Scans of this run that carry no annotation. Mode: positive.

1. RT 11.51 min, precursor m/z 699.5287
ABUNDANT:
699.5298
LESS ABUNDANT:
317.2127
LOW ABUNDANCE:
697.4933; 697.1514; 696.8265; 612.4850; 611.4780; 445.2957; 444.2915; 443.2851; 421.3074; 405.3011; 384.3205; 383.3249; 319.2300; 318.2163; 289.1771; 283.2679

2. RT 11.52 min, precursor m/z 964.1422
ABUNDANT:
964.1421
LESS ABUNDANT:
961.1750; 309.2850
LOW ABUNDANCE:
962.1781; 961.6837; 960.6730; 960.1566; 876.0972; 569.3163; 481.2729; 349.1866; 310.2874; 265.2610; 133.0868

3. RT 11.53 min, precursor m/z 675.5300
ABUNDANT:
675.5294
LESS ABUNDANT:
673.5108; 503.3794; 321.2455; 293.2144
LOW ABUNDANCE:
672.4432; 559.4456; 531.4100; 504.3857; 481.3926; 475.3475; 384.3260; 383.3214; 355.2878; 322.2466; 294.2171; 184.0768; 155.1459

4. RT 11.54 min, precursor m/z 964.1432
ABUNDANT:
964.1425
LESS ABUNDANT:
961.1803; 960.6782; 309.2854
LOW ABUNDANCE:
962.1824; 961.6721; 960.1641; 885.0984; 876.5812; 876.0869; 569.3289; 481.3687; 353.3073; 310.2872; 133.0890

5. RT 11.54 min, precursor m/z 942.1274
ABUNDANT:
942.1313
LESS ABUNDANT:
309.2845
LOW ABUNDANCE:
940.1153; 939.6545; 745.5176; 577.5262; 437.2568; 310.2886; 265.2568

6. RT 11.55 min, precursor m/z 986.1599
ABUNDANT:
986.1569
LESS ABUNDANT:
309.2844
LOW ABUNDANCE:
983.6421; 983.1634; 982.6591; 906.6175; 898.6107; 898.1017; 310.2839; 133.0883

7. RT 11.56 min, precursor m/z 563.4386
ABUNDANT:
563.4387
LESS ABUNDANT:
453.4019
LOW ABUNDANCE:
476.3904; 475.3890; 454.4073; 397.3372; 391.2906; 369.3055; 321.2063; 310.3218; 307.1968; 300.2308; 299.2251; 293.1753; 285.2084; 271.1950; 155.1447; 127.1120

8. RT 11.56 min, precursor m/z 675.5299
ABUNDANT:
675.5294
LESS ABUNDANT:
673.5126; 293.2142
LOW ABUNDANCE:
672.7839; 672.4423; 672.1179; 559.4402; 531.4064; 505.3951; 503.3784; 475.3542; 465.4068; 447.3177; 384.3259; 383.3216; 321.2438; 294.2178; 184.0777

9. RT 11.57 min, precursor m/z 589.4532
ABUNDANT:
589.4531
LESS ABUNDANT:
479.4205
LOW ABUNDANCE:
587.4667; 587.4066; 501.3989; 480.4232; 409.3426; 321.2126; 307.1861; 299.2284; 285.2098; 155.1442

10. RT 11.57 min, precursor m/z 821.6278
ABUNDANT:
821.6264
LOW ABUNDANCE:
819.5586; 819.2071; 819.0485; 818.5594; 310.2875; 309.2794; 253.2187

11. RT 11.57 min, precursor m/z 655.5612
ABUNDANT:
465.4032; 383.3218
LESS ABUNDANT:
537.4582; 521.4618; 493.4378; 466.4078; 437.3690; 409.3416; 384.3261; 356.2902; 355.2917; 183.1793; 155.1441; 137.1366
LOW ABUNDANCE:
653.4816; 141.1296; 127.1133; 99.0817

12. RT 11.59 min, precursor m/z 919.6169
ABUNDANT:
919.6152
LESS ABUNDANT:
309.2852
LOW ABUNDANCE:
917.6604; 917.1398; 916.9609; 603.5445; 525.2885; 311.3006; 310.2903; 89.0599

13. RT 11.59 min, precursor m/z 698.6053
ABUNDANT:
696.8044; 568.4488; 529.3956; 419.2823; 417.2602; 409.3400; 383.3240; 321.2462; 319.2274; 317.2183; 289.1777; 283.2697; 184.0756

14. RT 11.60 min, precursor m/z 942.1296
ABUNDANT:
942.1280
LESS ABUNDANT:
309.2846
LOW ABUNDANCE:
940.1225; 939.6451; 939.1402; 855.0709; 854.5906; 854.0690; 605.5646; 604.5474; 603.5469; 577.5270; 569.3211; 310.2898; 283.2732

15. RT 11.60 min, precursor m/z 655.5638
ABUNDANT:
383.3244; 355.2889
LESS ABUNDANT:
653.4890; 565.4971; 522.4712; 521.4651; 493.4382; 466.4091; 465.4040; 425.3381; 411.3576; 410.3426; 409.3397; 384.3280; 356.2958; 311.2654; 211.2083; 155.1454

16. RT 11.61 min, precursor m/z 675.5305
ABUNDANT:
675.5294
LESS ABUNDANT:
321.2452
LOW ABUNDANCE:
673.5153; 588.4754; 587.4734; 565.4940; 559.4438; 531.4204; 503.3797; 447.3165; 419.2818; 383.3235; 355.2906; 323.2618; 322.2484; 293.2145; 265.1808; 184.0749

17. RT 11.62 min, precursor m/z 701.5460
ABUNDANT:
701.5464; 699.5309
LESS ABUNDANT:
319.2309
LOW ABUNDANCE:
585.4589; 530.4021; 529.3967; 507.4153; 419.2808; 411.3510; 409.3434; 383.3232; 321.2484; 320.2252; 317.2132; 294.2171; 293.2180; 289.1826; 155.1468

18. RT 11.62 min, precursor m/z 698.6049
ABUNDANT:
530.4013; 529.3949; 383.3237; 319.2295; 317.2154
LESS ABUNDANT:
698.6118; 612.4623; 611.4725; 507.4106; 419.2878; 410.3429; 409.3385; 405.3120; 384.3254; 321.2472; 293.2121; 289.1839; 155.1436

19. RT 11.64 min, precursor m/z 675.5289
ABUNDANT:
675.5299
LESS ABUNDANT:
293.2136
LOW ABUNDANCE:
673.5134; 588.4806; 587.4774; 559.4420; 505.3921; 475.3461; 447.3206; 420.2839; 419.2856; 384.3258; 383.3220; 355.2907; 321.2439; 294.2178; 265.1831; 184.0760

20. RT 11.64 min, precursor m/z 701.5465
ABUNDANT:
701.5455
LESS ABUNDANT:
699.5308; 529.3961; 319.2307
LOW ABUNDANCE:
613.4954; 557.4273; 530.4012; 507.4148; 501.3646; 419.2849; 409.3379; 405.3084; 384.3260; 383.3240; 321.2483; 320.2352; 293.2141; 155.1457

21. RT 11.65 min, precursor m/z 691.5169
ABUNDANT:
691.5228
LESS ABUNDANT:
689.5446; 688.5327; 519.3765
LOW ABUNDANCE:
689.9717; 689.4691; 547.4129; 520.3764; 409.3369; 383.3223; 355.2872; 337.2426; 309.2861; 309.2076; 307.2718; 283.2735; 185.0835; 109.1060

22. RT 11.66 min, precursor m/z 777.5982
ABUNDANT:
184.0764
LESS ABUNDANT:
777.6012
LOW ABUNDANCE:
774.5928; 774.5241; 383.3281; 185.0753; 124.9989; 124.0887; 101.0731

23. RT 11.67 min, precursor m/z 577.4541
ABUNDANT:
577.4544
LESS ABUNDANT:
405.3050; 384.3285; 383.3230; 355.2918; 155.1437
LOW ABUNDANCE:
434.3441; 433.3360; 412.3609; 411.3507; 406.3071; 385.3324; 377.2746; 356.2925; 327.2548; 183.1794; 127.1153; 95.0901

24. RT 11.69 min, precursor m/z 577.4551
ABUNDANT:
577.4546
LESS ABUNDANT:
411.3523; 405.3058; 383.3248; 355.2923
LOW ABUNDANCE:
434.3393; 433.3388; 412.3575; 406.2932; 384.3233; 378.2804; 377.2758; 356.2990; 327.2566; 183.1775; 155.1442; 127.1121; 95.0887

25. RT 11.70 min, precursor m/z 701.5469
ABUNDANT:
701.5459
LOW ABUNDANCE:
699.5360; 613.5028; 585.4603; 473.3306; 419.2901; 383.3274; 319.2337; 293.2261

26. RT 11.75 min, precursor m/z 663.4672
ABUNDANT:
608.4088; 607.4025; 551.3400; 495.2766
LESS ABUNDANT:
663.4677; 552.3423; 496.2800; 440.2142; 439.2120
LOW ABUNDANCE:
661.5228; 609.4114; 553.3510; 551.2425; 497.2867; 495.1822; 383.1506

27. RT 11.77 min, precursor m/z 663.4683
ABUNDANT:
607.4039; 551.3414; 495.2767
LESS ABUNDANT:
663.4719; 608.4079; 552.3450; 496.2793; 439.2129
LOW ABUNDANCE:
609.4136; 553.3474; 497.2804; 440.2187; 383.1491

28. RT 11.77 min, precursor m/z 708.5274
ABUNDANT:
664.4718; 663.4694; 608.4091; 607.4055; 551.3417; 495.2772
LESS ABUNDANT:
665.4777; 609.4072; 552.3438; 496.2816; 439.2141
LOW ABUNDANCE:
708.5187; 553.3484; 497.2818; 440.2179

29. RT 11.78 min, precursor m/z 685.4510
ABUNDANT:
685.4512
LOW ABUNDANCE:
683.5325; 665.4741; 609.4050; 497.2744; 121.1055

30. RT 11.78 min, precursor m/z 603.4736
ABUNDANT:
603.4730
LESS ABUNDANT:
465.4037; 299.2274
LOW ABUNDANCE:
437.3724; 349.2445; 327.2639; 321.2118; 127.1137

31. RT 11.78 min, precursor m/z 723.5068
ABUNDANT:
686.4552; 685.4511; 664.4726; 663.4694; 608.4088; 607.4046; 552.3430; 551.3405; 495.2761
LESS ABUNDANT:
665.4788; 609.4088; 496.2816; 439.2169
LOW ABUNDANCE:
687.4545; 663.3759; 553.3477; 497.2809; 440.2207

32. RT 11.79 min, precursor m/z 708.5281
ABUNDANT:
664.4737; 663.4692; 608.4103; 607.4063; 552.3449; 551.3431; 495.2779
LESS ABUNDANT:
665.4741; 609.4127; 496.2818; 439.2127
LOW ABUNDANCE:
708.5308; 553.3420; 497.2844; 440.2174

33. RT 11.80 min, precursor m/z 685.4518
ABUNDANT:
685.4517
LOW ABUNDANCE:
497.2789

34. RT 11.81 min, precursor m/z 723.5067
ABUNDANT:
685.4502; 664.4673; 663.4722; 608.4091; 607.4044; 551.3416; 495.2767
LESS ABUNDANT:
686.4564; 665.4774; 552.3479; 496.2825; 439.2214
LOW ABUNDANCE:
687.4614; 609.4208; 553.3411; 497.2907; 440.2183

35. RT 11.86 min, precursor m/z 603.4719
ABUNDANT:
603.4719
LESS ABUNDANT:
493.4333; 409.3412; 299.2289; 155.1444
LOW ABUNDANCE:
601.4775; 515.4163; 494.4402; 431.3221; 327.2571; 321.2125; 265.2523

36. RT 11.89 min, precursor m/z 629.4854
ABUNDANT:
629.4866
LESS ABUNDANT:
519.4503
LOW ABUNDANCE:
407.3227; 350.2490; 349.2432; 327.2586

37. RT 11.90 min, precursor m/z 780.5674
ABUNDANT:
779.0300; 778.5269; 184.0757
LESS ABUNDANT:
780.5661
LOW ABUNDANCE:
309.2864; 185.0801; 125.0013

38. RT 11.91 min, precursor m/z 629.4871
ABUNDANT:
629.4869
LESS ABUNDANT:
519.4489; 327.2588
LOW ABUNDANCE:
542.4464; 541.4355; 520.4497; 429.3087; 349.2400; 328.2658; 109.1013

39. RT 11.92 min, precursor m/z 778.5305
ABUNDANT:
778.5269; 184.0764
LESS ABUNDANT:
309.2833
LOW ABUNDANCE:
776.5960; 776.0513; 310.2918; 195.0912; 185.0802

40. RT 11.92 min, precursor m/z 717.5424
ABUNDANT:
717.5395; 715.5611
LESS ABUNDANT:
629.4863; 573.5025; 461.2942; 335.2264
LOW ABUNDANCE:
619.4839; 597.4946; 383.3187; 336.2297; 319.2263

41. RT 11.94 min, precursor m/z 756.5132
ABUNDANT:
756.5137
LESS ABUNDANT:
309.2844
LOW ABUNDANCE:
754.5812; 754.5334; 753.5806; 578.5948; 310.2903; 184.0793

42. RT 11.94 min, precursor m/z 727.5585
ABUNDANT:
727.5612
LESS ABUNDANT:
317.2148
LOW ABUNDANCE:
725.5282; 639.5092; 611.4873; 447.3205; 445.2968; 411.3524; 319.2299

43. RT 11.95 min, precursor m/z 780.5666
ABUNDANT:
184.0768
LESS ABUNDANT:
780.5584; 779.0286; 778.5306
LOW ABUNDANCE:
309.2829; 185.0795

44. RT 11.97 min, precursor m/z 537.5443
ABUNDANT:
282.2839
LESS ABUNDANT:
299.3108; 283.2872; 281.2993
LOW ABUNDANCE:
537.5452; 300.3138; 284.2907

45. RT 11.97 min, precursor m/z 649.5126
ABUNDANT:
649.5140
LESS ABUNDANT:
495.4489; 155.0713
LOW ABUNDANCE:
647.5017; 518.4342; 517.4297; 496.4486; 449.3293; 421.2994; 393.2710; 355.2840; 327.2603; 271.1937; 237.1522

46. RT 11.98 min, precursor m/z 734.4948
ABUNDANT:
734.4989
LESS ABUNDANT:
309.2824
LOW ABUNDANCE:
731.5745; 599.5173; 310.2848

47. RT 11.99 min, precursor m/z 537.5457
ABUNDANT:
282.2843
LESS ABUNDANT:
299.3115; 283.2874; 281.3010
LOW ABUNDANCE:
537.5437; 300.3167; 284.2875

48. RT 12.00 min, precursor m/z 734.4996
ABUNDANT:
734.5008
LESS ABUNDANT:
309.2862
LOW ABUNDANCE:
732.5865; 731.5854; 731.5323; 437.3770; 397.3000; 331.2724; 310.2898

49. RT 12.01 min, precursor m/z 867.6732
ABUNDANT:
867.6712
LOW ABUNDANCE:
864.5808; 864.0916; 310.2766; 309.2822; 255.2366

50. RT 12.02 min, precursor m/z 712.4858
ABUNDANT:
712.4880
LESS ABUNDANT:
309.2835
LOW ABUNDANCE:
573.4949; 310.2904

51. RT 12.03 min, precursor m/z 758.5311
ABUNDANT:
758.5303
LESS ABUNDANT:
757.0124; 756.5161; 309.2858
LOW ABUNDANCE:
756.6080; 755.5912; 331.2708; 310.2830; 184.0776

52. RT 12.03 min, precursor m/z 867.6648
ABUNDANT:
867.6667
LOW ABUNDANCE:
865.0806; 864.5869; 864.0912; 309.2841

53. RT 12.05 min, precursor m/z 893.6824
ABUNDANT:
893.6870
LOW ABUNDANCE:
891.9487; 310.2868; 309.2848; 281.2486

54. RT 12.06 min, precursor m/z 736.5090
ABUNDANT:
736.5172
LESS ABUNDANT:
734.4954; 599.5159; 309.2837
LOW ABUNDANCE:
734.9993; 733.5798; 600.5220; 310.2881; 309.2289

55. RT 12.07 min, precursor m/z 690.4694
ABUNDANT:
690.4703
LOW ABUNDANCE:
687.8120; 687.1490; 309.2841; 261.2250

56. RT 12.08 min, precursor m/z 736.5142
ABUNDANT:
736.5142
LESS ABUNDANT:
735.0017; 599.5138; 309.2850
LOW ABUNDANCE:
734.4956; 600.5163; 337.2818; 311.2984; 310.2863; 283.2698

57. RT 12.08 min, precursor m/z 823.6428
ABUNDANT:
823.6420
LOW ABUNDANCE:
820.5786; 820.0641; 770.1871; 310.2952; 309.2862; 257.2397; 255.2297

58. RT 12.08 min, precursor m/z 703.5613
ABUNDANT:
703.5614
LESS ABUNDANT:
701.9999; 701.5453
LOW ABUNDANCE:
587.4814; 569.4666; 537.4649; 533.4233; 532.4105; 531.4118; 503.3795; 475.3504; 411.3535; 383.3208; 322.2483; 321.2440; 293.2135; 209.1174; 155.1443

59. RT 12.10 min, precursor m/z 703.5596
ABUNDANT:
703.5612
LESS ABUNDANT:
701.5439; 293.2143
LOW ABUNDANCE:
587.4784; 565.4906; 559.4470; 532.4220; 531.4086; 509.4262; 504.3805; 503.3733; 475.3479; 412.3591; 411.3503; 383.3201; 321.2427; 294.2180; 99.0825

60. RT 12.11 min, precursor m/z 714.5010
ABUNDANT:
714.5018
LESS ABUNDANT:
309.2837
LOW ABUNDANCE:
712.9890; 712.4938; 711.8067; 711.5795; 711.4800; 711.1423; 710.8170; 619.4817; 573.4969; 310.2888; 95.0864

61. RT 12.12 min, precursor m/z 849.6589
ABUNDANT:
849.6580
LOW ABUNDANCE:
797.1765; 310.2865; 309.2827; 282.2542; 281.2532

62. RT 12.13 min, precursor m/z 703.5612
ABUNDANT:
703.5618
LESS ABUNDANT:
293.2155
LOW ABUNDANCE:
701.5419; 701.4839; 700.9772; 589.4814; 588.4691; 587.4722; 533.4318; 531.4066; 503.3729; 447.3182; 412.3553; 411.3582; 383.3260; 321.2438; 294.2172

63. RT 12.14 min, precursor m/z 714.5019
ABUNDANT:
714.5021; 711.4779
LESS ABUNDANT:
711.8211; 711.6062; 711.1481; 710.8093; 309.2812
LOW ABUNDANCE:
712.9891; 712.5904; 712.4815; 712.1473; 574.4991; 573.4942

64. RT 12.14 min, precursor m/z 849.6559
ABUNDANT:
849.6578
LOW ABUNDANCE:
847.9156; 311.3004; 309.2818; 195.0906

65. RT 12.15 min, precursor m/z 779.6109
ABUNDANT:
779.6148; 184.0768
LOW ABUNDANCE:
777.5676; 311.2995; 283.2690; 186.0832; 185.0801; 125.0031

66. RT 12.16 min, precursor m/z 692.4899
ABUNDANT:
692.4868
LESS ABUNDANT:
309.2874
LOW ABUNDANCE:
690.9722; 690.5497; 690.4792; 689.5461; 597.4969; 311.2947; 310.2867; 283.2720; 261.2224

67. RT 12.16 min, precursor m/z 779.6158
ABUNDANT:
779.6145; 184.0760
LOW ABUNDANCE:
311.2995; 185.0779; 101.0735

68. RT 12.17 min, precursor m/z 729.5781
ABUNDANT:
729.5767
LESS ABUNDANT:
727.5597; 293.2158
LOW ABUNDANCE:
727.4836; 726.4957; 726.1544; 725.8212; 641.5242; 614.4929; 613.4922; 529.3964; 447.3134; 437.3681; 425.3319; 321.2415; 319.2321; 317.2184; 294.2183

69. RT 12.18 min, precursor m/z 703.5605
ABUNDANT:
703.5597
LESS ABUNDANT:
321.2462
LOW ABUNDANCE:
701.5424; 616.5094; 615.5013; 587.4824; 532.4163; 531.4117; 475.3458; 448.3156; 447.3173; 425.3328; 411.3533; 409.3362; 383.3214; 322.2491; 293.2139; 265.1794

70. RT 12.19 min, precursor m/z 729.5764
ABUNDANT:
729.5762
LESS ABUNDANT:
727.5620
LOW ABUNDANCE:
641.5138; 614.4931; 613.4905; 585.4586; 557.4255; 529.3986; 501.3602; 448.3228; 447.3163; 437.3721; 425.3369; 321.2459; 319.2272; 317.2144; 293.2122; 255.2341

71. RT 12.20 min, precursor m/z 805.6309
ABUNDANT:
805.6298
LOW ABUNDANCE:
803.5529; 802.5524; 744.4822; 743.4831; 619.4788; 597.4998; 311.2963; 309.2921; 283.2667; 282.2476; 146.9849; 125.0793; 124.0878; 101.0727

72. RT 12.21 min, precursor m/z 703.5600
ABUNDANT:
703.5599
LESS ABUNDANT:
701.5412; 321.2440
LOW ABUNDANCE:
615.5054; 587.4777; 533.4224; 531.4023; 449.3255; 448.3239; 447.3158; 419.2829; 411.3559; 383.3198; 322.2478; 295.2246; 293.2137; 265.1824; 155.1438

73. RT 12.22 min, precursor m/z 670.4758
ABUNDANT:
670.4726
LESS ABUNDANT:
667.5578; 667.1127; 309.2847
LOW ABUNDANCE:
668.9506; 668.5668; 668.4637; 667.7885; 667.4496

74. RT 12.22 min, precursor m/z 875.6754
ABUNDANT:
875.6739
LOW ABUNDANCE:
873.6327; 873.1375; 311.2914; 310.2853; 309.2847; 307.2725

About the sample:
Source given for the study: food metagenome
MS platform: maXis
Method: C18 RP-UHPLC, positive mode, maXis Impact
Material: Infant_formula_NFS
Extract: ethanol
Study: GFOP - Food - Plate8 normalLQ
